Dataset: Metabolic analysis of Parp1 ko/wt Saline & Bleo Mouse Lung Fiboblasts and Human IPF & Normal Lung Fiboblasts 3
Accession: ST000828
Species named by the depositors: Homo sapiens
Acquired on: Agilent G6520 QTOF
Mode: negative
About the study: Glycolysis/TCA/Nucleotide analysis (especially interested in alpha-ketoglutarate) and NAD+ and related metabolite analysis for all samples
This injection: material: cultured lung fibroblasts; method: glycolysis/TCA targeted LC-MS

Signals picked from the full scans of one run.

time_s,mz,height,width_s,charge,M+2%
10,150.932,9.0e2,14,-,-
13,232.925,8.2e2,9,-,-
17,330.921,7.6e2,11,-,-
18,176.990,9.3e2,11,-,-
22,130.086,8.4e2,10,-,-
23,183.004,1.0e3,24,-,-
26,271.083,7.2e2,35,-,-
27,757.978,8.6e2,89,-,-
30,150.934,8.4e2,26,-,-
30,269.246,8.0e2,14,-,-
31,177.038,7.9e2,28,-,-
33,983.995,2.2e3,28,-,-
33,435.082,9.7e2,33,-,-
33,347.009,8.8e2,23,-,-
34,248.042,1.5e3,33,-,-
34,258.919,1.2e3,18,-,-
34,311.166,7.6e2,18,-,-
37,176.990,9.7e2,13,-,-
37,279.230,7.5e2,21,-,-
38,258.922,1.4e3,8,-,-
39,263.055,1.2e3,8,-,-
41,316.060,7.4e2,17,-,-
44,209.066,7.3e2,34,-,-
45,177.039,7.6e2,28,-,-
46,325.017,8.2e2,10,-,-
47,435.083,9.8e2,29,-,-
47,235.180,9.4e2,56,-,-
48,299.002,8.3e2,12,-,-
49,969.005,8.1e2,7,-,-
50,171.101,8.6e2,44,-,-
53,417.069,8.1e2,9,-,-
53,968.992,7.6e2,20,-,-
57,248.040,1.4e3,11,-,-
57,1007.998,9.4e2,39,-,-
57,994.029,7.7e2,74,-,-
60,347.009,8.3e2,37,-,-
61,172.957,2.9e3,87,-,-
61,311.163,9.6e2,7,-,-
61,232.924,8.8e2,56,-,-
63,209.071,7.6e2,13,-,-
66,897.019,1.3e3,21,-,-
66,935.964,1.1e3,5,-,-
66,357.930,1.0e3,53,-,-
66,151.053,9.7e2,19,-,-
66,999.016,9.1e2,24,-,-
66,603.957,9.1e2,32,-,-
69,284.265,1.3e3,12,-,-
69,130.087,7.3e2,43,-,-
72,299.002,9.9e2,4,-,-
73,345.085,7.8e2,27,-,-
74,174.988,7.2e2,16,-,-
76,242.173,7.1e2,12,-,-
77,199.169,9.4e2,56,-,-
78,121.032,1.3e3,56,-,-
78,994.023,8.5e2,10,-,-
79,183.005,8.7e2,31,-,-
79,177.038,7.4e2,10,-,-
80,241.215,1.6e3,58,1,-
80,258.920,1.3e3,44,-,-
80,347.009,9.0e2,33,-,-
81,1008.000,1.3e3,35,1,-
81,968.995,8.0e2,24,-,-
81,785.981,7.2e2,8,-,-
83,152.934,7.1e2,23,-,-
84,193.055,1.4e3,6,-,-
84,248.043,1.4e3,36,-,-
85,115.075,1.4e3,78,-,-
85,150.934,9.3e2,49,-,-
86,263.053,1.3e3,10,-,-
86,177.041,7.7e2,22,-,-
87,174.992,1.0e3,11,-,-
88,269.246,9.0e2,52,-,-
91,305.018,1.0e3,73,-,-
93,171.102,8.9e2,6,-,-
93,174.990,7.5e2,7,-,-
94,884.004,8.6e2,11,-,-
94,311.167,8.4e2,18,-,-
94,795.164,7.4e2,4,-,-
95,285.100,2.9e3,104,-,-
95,629.487,2.2e3,7,1,-
95,154.946,1.6e3,38,-,-
95,303.230,1.5e3,12,-,-
95,149.008,1.5e3,8,-,-
96,625.502,3.2e3,8,-,-
96,627.507,2.8e3,7,-,-
96,249.032,2.7e3,9,-,-
96,235.180,1.7e3,15,-,-
96,91.022,1.2e3,7,-,-
96,279.231,1.1e3,16,-,-
96,673.504,9.4e2,8,-,-
96,671.267,9.0e2,9,1,60
96,659.519,8.3e2,10,1,-
96,689.530,7.5e2,6,-,-
97,725.533,1.7e3,8,1,-
97,628.519,1.4e3,10,-,-
97,729.565,1.3e3,10,1,-
97,649.495,9.5e2,9,-,-
97,599.493,9.2e2,8,-,-
97,657.524,7.8e2,8,-,-
98,570.464,3.3e3,6,1,-
